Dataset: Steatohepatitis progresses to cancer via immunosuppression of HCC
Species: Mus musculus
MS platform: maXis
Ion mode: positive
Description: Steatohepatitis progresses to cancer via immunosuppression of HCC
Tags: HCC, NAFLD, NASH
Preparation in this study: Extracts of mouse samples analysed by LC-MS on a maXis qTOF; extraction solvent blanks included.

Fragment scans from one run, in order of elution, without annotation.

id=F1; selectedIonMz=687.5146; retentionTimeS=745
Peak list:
(81.072, 2)
(133.101, 2)
(135.118, 2)
(161.055, 2)
(177.164, 2)
(184.071, 23)
(185.072, 2)
(279.259, 2)
(311.255, 3)
(312.124, 3)
(379.241, 2)
(385.326, 3)
(455.453, 2)
(547.475, 4)
(627.488, 2)
(649.424, 2)
(649.473, 4)
(655.578, 3)
(667.447, 2)
(667.492, 3)
(670.523, 3)
(672.518, 4)
(684.480, 11)
(684.519, 12)
(684.634, 3)
(685.336, 3)
(685.505, 66)
(687.516, 100)
END

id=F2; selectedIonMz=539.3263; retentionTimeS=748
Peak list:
(149.132, 4)
(155.143, 4)
(236.240, 5)
(264.266, 7)
(265.270, 9)
(282.278, 7)
(296.131, 4)
(362.351, 5)
(409.410, 5)
(440.840, 6)
(441.212, 14)
(465.415, 5)
(470.375, 5)
(492.479, 5)
(497.277, 85)
(498.283, 21)
(499.281, 8)
(504.487, 5)
(519.486, 4)
(522.481, 21)
(523.470, 8)
(525.467, 5)
(536.388, 6)
(537.255, 5)
(537.339, 6)
(537.417, 6)
(537.531, 8)
(539.326, 100)
END

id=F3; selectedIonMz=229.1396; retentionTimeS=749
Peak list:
(135.116, 11)
(145.954, 10)
(148.089, 9)
(149.070, 9)
(163.963, 6)
(186.983, 9)
(189.106, 11)
(211.124, 17)
(229.139, 100)
END

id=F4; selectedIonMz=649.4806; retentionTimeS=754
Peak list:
(83.087, 4)
(101.074, 4)
(123.115, 3)
(131.084, 3)
(149.097, 2)
(171.114, 2)
(231.942, 2)
(254.955, 6)
(279.234, 3)
(307.265, 5)
(350.277, 2)
(359.306, 2)
(407.250, 3)
(509.456, 6)
(510.459, 3)
(524.250, 2)
(558.387, 2)
(585.494, 3)
(601.494, 3)
(603.471, 2)
(616.522, 2)
(628.503, 3)
(629.524, 8)
(634.574, 2)
(646.509, 17)
(647.466, 10)
(647.521, 23)
(649.482, 100)
END

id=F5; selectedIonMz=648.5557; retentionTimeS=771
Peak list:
(115.965, 7)
(133.973, 5)
(213.932, 9)
(233.944, 6)
(243.209, 4)
(254.961, 14)
(256.957, 7)
(265.217, 5)
(276.174, 6)
(279.232, 19)
(280.238, 5)
(307.258, 5)
(342.217, 5)
(346.247, 5)
(369.260, 4)
(425.266, 8)
(541.236, 5)
(567.483, 6)
(585.483, 13)
(603.492, 11)
(627.488, 7)
(629.525, 7)
(643.527, 5)
(645.428, 11)
(645.508, 100)
(646.444, 10)
(646.508, 44)
(648.558, 43)
END

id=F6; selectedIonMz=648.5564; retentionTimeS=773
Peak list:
(81.072, 4)
(101.072, 6)
(139.115, 5)
(145.104, 6)
(195.924, 4)
(205.197, 4)
(231.214, 4)
(236.944, 5)
(245.218, 5)
(256.953, 4)
(279.234, 6)
(280.234, 4)
(305.244, 5)
(307.259, 9)
(343.239, 4)
(346.241, 4)
(425.347, 4)
(585.477, 5)
(585.512, 5)
(587.500, 7)
(599.445, 4)
(604.516, 5)
(627.501, 5)
(629.497, 5)
(645.510, 100)
(645.898, 4)
(646.513, 52)
(648.547, 32)
END

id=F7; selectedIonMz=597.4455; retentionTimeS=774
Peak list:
(95.086, 3)
(119.082, 2)
(142.938, 7)
(161.135, 5)
(173.140, 2)
(179.984, 2)
(189.047, 3)
(189.128, 4)
(191.102, 5)
(209.060, 2)
(231.136, 3)
(262.155, 3)
(277.135, 2)
(277.214, 3)
(290.189, 5)
(304.190, 2)
(431.303, 2)
(512.280, 4)
(522.381, 2)
(549.466, 2)
(562.489, 2)
(578.959, 2)
(594.049, 2)
(594.458, 3)
(594.516, 2)
(595.396, 4)
(595.513, 6)
(597.450, 100)
END

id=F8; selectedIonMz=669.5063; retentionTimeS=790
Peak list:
(80.058, 3)
(163.111, 2)
(193.126, 2)
(203.099, 2)
(249.147, 2)
(263.161, 2)
(275.160, 2)
(303.154, 3)
(305.172, 3)
(307.251, 2)
(317.239, 2)
(347.255, 4)
(348.259, 3)
(355.273, 2)
(362.255, 2)
(363.245, 2)
(373.229, 2)
(431.396, 2)
(525.470, 2)
(603.508, 2)
(615.752, 2)
(631.538, 3)
(644.893, 2)
(655.524, 4)
(666.518, 3)
(666.587, 4)
(667.492, 14)
(669.510, 100)
END

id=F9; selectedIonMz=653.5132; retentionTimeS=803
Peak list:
(95.087, 3)
(137.057, 4)
(157.103, 3)
(161.095, 2)
(179.102, 5)
(233.115, 3)
(259.200, 2)
(265.151, 3)
(275.162, 3)
(277.196, 4)
(279.230, 3)
(323.148, 3)
(344.235, 3)
(346.248, 17)
(347.255, 6)
(348.267, 4)
(379.340, 3)
(465.788, 3)
(472.252, 3)
(588.517, 4)
(637.531, 5)
(650.489, 7)
(650.574, 8)
(651.414, 3)
(651.495, 66)
(651.580, 6)
(651.687, 6)
(653.516, 100)
END

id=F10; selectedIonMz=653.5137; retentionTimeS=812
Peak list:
(179.096, 2)
(189.132, 3)
(203.140, 2)
(209.111, 2)
(217.155, 2)
(235.165, 2)
(245.148, 1)
(259.164, 4)
(265.213, 2)
(273.180, 2)
(287.166, 2)
(301.174, 2)
(302.183, 2)
(317.218, 2)
(329.223, 2)
(330.246, 2)
(344.233, 20)
(345.235, 7)
(346.248, 15)
(347.252, 4)
(463.374, 2)
(579.373, 1)
(592.531, 5)
(593.539, 2)
(650.491, 2)
(650.578, 2)
(651.496, 69)
(653.514, 100)
END

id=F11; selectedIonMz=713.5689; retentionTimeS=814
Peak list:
(86.095, 3)
(120.966, 3)
(139.113, 3)
(215.188, 4)
(235.171, 3)
(235.236, 3)
(331.262, 9)
(365.301, 3)
(379.232, 4)
(480.694, 3)
(526.832, 3)
(549.482, 3)
(571.482, 3)
(575.504, 6)
(613.542, 3)
(614.434, 3)
(647.504, 4)
(649.504, 3)
(651.510, 3)
(653.408, 3)
(655.595, 3)
(697.537, 3)
(709.525, 9)
(710.409, 3)
(710.517, 34)
(711.420, 5)
(711.547, 21)
(713.567, 100)
END

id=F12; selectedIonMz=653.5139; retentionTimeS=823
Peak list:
(123.853, 1)
(128.043, 1)
(176.114, 1)
(244.274, 1)
(245.153, 1)
(259.201, 1)
(275.157, 1)
(289.175, 2)
(307.269, 2)
(315.183, 1)
(318.250, 1)
(330.256, 1)
(344.159, 1)
(344.229, 4)
(345.240, 2)
(346.244, 6)
(347.248, 2)
(348.262, 2)
(349.256, 1)
(350.229, 1)
(403.377, 1)
(498.725, 1)
(609.436, 1)
(615.517, 1)
(651.214, 1)
(651.410, 1)
(651.497, 30)
(653.513, 100)
END

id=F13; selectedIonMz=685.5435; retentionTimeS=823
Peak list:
(101.073, 3)
(153.057, 3)
(173.135, 2)
(263.157, 6)
(264.120, 3)
(264.264, 3)
(265.145, 2)
(289.218, 3)
(300.289, 2)
(307.261, 3)
(371.285, 2)
(415.373, 2)
(474.273, 2)
(506.415, 2)
(538.259, 2)
(599.548, 3)
(609.474, 2)
(649.622, 3)
(664.620, 5)
(669.438, 2)
(676.334, 2)
(682.541, 2)
(682.619, 3)
(683.454, 4)
(683.519, 16)
(683.594, 3)
(683.626, 5)
(685.538, 100)
END

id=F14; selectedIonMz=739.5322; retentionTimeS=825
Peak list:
(120.968, 3)
(138.070, 4)
(150.106, 3)
(153.136, 3)
(164.009, 3)
(184.076, 2)
(235.149, 3)
(245.219, 3)
(267.238, 5)
(299.264, 5)
(310.253, 3)
(483.299, 4)
(497.308, 4)
(575.510, 3)
(591.474, 3)
(597.515, 7)
(599.503, 3)
(601.519, 6)
(602.573, 4)
(691.395, 3)
(696.446, 3)
(697.490, 4)
(735.583, 4)
(736.485, 3)
(736.543, 3)
(737.488, 5)
(737.561, 3)
(739.530, 100)
END

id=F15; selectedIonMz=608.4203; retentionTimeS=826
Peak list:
(95.084, 2)
(119.083, 2)
(141.125, 2)
(163.144, 2)
(187.069, 3)
(195.139, 2)
(201.164, 2)
(235.167, 2)
(241.117, 2)
(268.281, 2)
(273.218, 2)
(308.257, 2)
(317.239, 2)
(330.253, 5)
(331.256, 3)
(339.260, 2)
(370.230, 4)
(385.313, 2)
(493.417, 2)
(546.492, 2)
(553.494, 2)
(588.505, 2)
(593.461, 2)
(605.448, 2)
(605.503, 3)
(606.462, 5)
(606.735, 2)
(608.421, 100)
END

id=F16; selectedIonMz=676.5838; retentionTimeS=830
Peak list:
(101.069, 8)
(109.067, 9)
(145.109, 8)
(157.111, 9)
(247.171, 9)
(275.161, 11)
(296.227, 10)
(307.264, 24)
(308.262, 12)
(345.234, 9)
(457.396, 8)
(537.494, 12)
(538.500, 14)
(587.468, 9)
(602.586, 9)
(606.558, 11)
(611.491, 8)
(613.513, 16)
(614.435, 8)
(617.573, 9)
(629.507, 9)
(631.526, 11)
(634.516, 11)
(663.460, 12)
(672.305, 9)
(673.536, 100)
(674.537, 41)
(676.580, 74)
END

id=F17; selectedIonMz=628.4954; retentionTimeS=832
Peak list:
(99.078, 8)
(109.103, 5)
(119.082, 4)
(132.011, 4)
(141.122, 4)
(145.028, 4)
(146.104, 4)
(174.069, 4)
(189.126, 4)
(217.141, 4)
(243.209, 4)
(267.132, 10)
(307.267, 6)
(320.231, 4)
(324.204, 8)
(511.035, 4)
(518.448, 5)
(560.503, 100)
(561.507, 22)
(562.509, 6)
(591.485, 4)
(615.554, 4)
(625.395, 13)
(625.471, 20)
(626.370, 5)
(626.418, 4)
(626.496, 6)
(628.497, 34)
END

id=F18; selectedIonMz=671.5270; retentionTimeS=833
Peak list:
(146.004, 4)
(157.087, 3)
(169.013, 3)
(173.132, 3)
(179.106, 3)
(201.120, 3)
(308.261, 5)
(323.181, 4)
(324.205, 6)
(329.246, 4)
(353.199, 3)
(468.350, 3)
(605.455, 5)
(609.553, 3)
(625.480, 3)
(631.458, 7)
(631.499, 4)
(632.467, 10)
(633.477, 4)
(649.450, 3)
(657.425, 3)
(665.926, 3)
(667.471, 3)
(667.780, 4)
(668.636, 3)
(669.422, 5)
(669.507, 62)
(671.521, 100)
END

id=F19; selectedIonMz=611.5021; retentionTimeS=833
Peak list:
(107.082, 5)
(133.103, 5)
(135.971, 5)
(147.114, 5)
(181.154, 4)
(209.855, 4)
(231.210, 4)
(264.263, 5)
(274.246, 7)
(281.296, 4)
(330.245, 7)
(353.288, 5)
(407.113, 6)
(466.246, 6)
(487.414, 5)
(502.871, 4)
(513.412, 4)
(524.453, 4)
(565.578, 4)
(572.287, 4)
(590.546, 5)
(591.527, 7)
(595.525, 4)
(602.147, 4)
(608.471, 13)
(608.896, 5)
(609.482, 65)
(611.500, 100)
END

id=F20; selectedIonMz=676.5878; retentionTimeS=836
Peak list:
(132.089, 7)
(179.102, 6)
(203.174, 6)
(249.149, 6)
(285.236, 8)
(294.260, 8)
(305.247, 9)
(307.264, 23)
(318.259, 7)
(325.241, 7)
(357.060, 6)
(517.429, 9)
(537.485, 56)
(538.493, 12)
(607.552, 6)
(613.501, 7)
(613.526, 6)
(615.533, 8)
(616.536, 8)
(631.421, 7)
(631.523, 12)
(633.487, 7)
(645.179, 6)
(672.545, 7)
(673.540, 100)
(674.480, 6)
(674.547, 40)
(676.581, 83)
END

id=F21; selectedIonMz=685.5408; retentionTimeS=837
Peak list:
(101.064, 2)
(154.957, 2)
(158.963, 2)
(197.058, 2)
(263.243, 3)
(279.133, 3)
(294.138, 4)
(306.094, 2)
(313.270, 2)
(374.278, 2)
(376.243, 2)
(378.191, 2)
(380.233, 3)
(438.431, 2)
(445.372, 2)
(547.433, 2)
(611.572, 2)
(616.363, 3)
(630.853, 2)
(637.520, 2)
(649.409, 2)
(669.468, 2)
(682.131, 2)
(682.548, 13)
(683.392, 4)
(683.445, 5)
(683.523, 14)
(685.537, 100)
END

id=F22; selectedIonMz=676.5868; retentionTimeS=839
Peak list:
(111.081, 7)
(159.119, 6)
(241.100, 7)
(254.282, 7)
(268.262, 8)
(299.258, 8)
(307.263, 8)
(308.287, 8)
(329.212, 6)
(343.205, 6)
(462.809, 7)
(517.427, 8)
(530.443, 7)
(537.486, 43)
(538.496, 29)
(613.549, 6)
(615.520, 7)
(619.251, 8)
(631.454, 12)
(631.528, 7)
(645.537, 9)
(673.533, 90)
(674.333, 9)
(674.473, 6)
(674.537, 28)
(674.568, 25)
(674.855, 6)
(676.579, 100)
END

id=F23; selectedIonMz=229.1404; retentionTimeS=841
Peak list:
(119.082, 9)
(145.961, 19)
(189.115, 10)
(204.986, 4)
(229.137, 100)
END

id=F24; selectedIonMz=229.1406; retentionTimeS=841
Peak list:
(119.974, 11)
(145.952, 9)
(149.075, 9)
(163.958, 18)
(165.960, 13)
(168.071, 10)
(186.973, 6)
(200.003, 12)
(229.138, 100)
END

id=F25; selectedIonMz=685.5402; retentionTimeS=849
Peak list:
(119.085, 8)
(137.131, 3)
(263.163, 6)
(279.980, 4)
(299.165, 4)
(344.234, 3)
(402.340, 4)
(409.269, 3)
(409.962, 4)
(413.270, 3)
(445.365, 4)
(498.522, 4)
(522.932, 4)
(545.487, 3)
(548.441, 5)
(614.477, 9)
(626.507, 3)
(641.541, 3)
(661.208, 3)
(667.095, 4)
(667.449, 3)
(681.483, 4)
(681.541, 5)
(682.162, 5)
(682.549, 23)
(682.807, 6)
(683.534, 17)
(685.539, 100)
END

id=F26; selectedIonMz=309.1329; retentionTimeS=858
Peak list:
(125.120, 13)
(140.092, 14)
(143.108, 19)
(224.157, 14)
(240.190, 10)
(243.152, 6)
(252.131, 10)
(269.062, 12)
(276.201, 7)
(307.195, 8)
(307.227, 11)
(309.132, 100)
END

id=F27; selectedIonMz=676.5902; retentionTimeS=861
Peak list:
(80.931, 5)
(133.097, 5)
(175.109, 7)
(205.200, 7)
(215.144, 5)
(243.205, 5)
(264.275, 6)
(268.266, 5)
(307.255, 6)
(308.262, 6)
(311.249, 5)
(323.285, 9)
(397.225, 5)
(438.272, 5)
(532.443, 6)
(537.501, 17)
(613.497, 6)
(613.530, 6)
(614.528, 8)
(631.523, 11)
(632.526, 6)
(633.503, 5)
(639.531, 5)
(673.096, 6)
(673.544, 100)
(673.679, 5)
(674.540, 24)
(676.592, 35)
END

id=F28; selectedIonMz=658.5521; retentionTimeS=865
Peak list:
(263.161, 4)
(264.176, 1)
(331.254, 1)
(438.288, 2)
(561.457, 1)
(591.478, 2)
(654.514, 2)
(655.529, 100)
(655.948, 1)
(656.345, 1)
(656.535, 46)
(656.765, 1)
(658.552, 30)
END

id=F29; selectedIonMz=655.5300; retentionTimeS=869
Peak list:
(175.132, 1)
(223.135, 2)
(275.165, 1)
(309.264, 1)
(330.254, 2)
(344.234, 1)
(345.240, 1)
(346.242, 1)
(347.255, 1)
(617.561, 1)
(652.016, 1)
(653.517, 85)
(653.649, 2)
(655.532, 100)
END

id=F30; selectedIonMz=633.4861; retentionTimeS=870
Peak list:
(173.051, 3)
(177.131, 3)
(195.796, 2)
(213.084, 2)
(227.104, 4)
(241.115, 3)
(255.129, 3)
(267.131, 7)
(324.206, 9)
(326.219, 6)
(348.257, 2)
(350.283, 3)
(375.288, 3)
(379.194, 3)
(396.221, 3)
(406.175, 2)
(476.381, 2)
(567.468, 5)
(567.492, 5)
(569.511, 2)
(586.443, 3)
(613.558, 3)
(615.546, 4)
(617.541, 3)
(630.522, 20)
(631.452, 3)
(631.530, 23)
(633.487, 100)
END
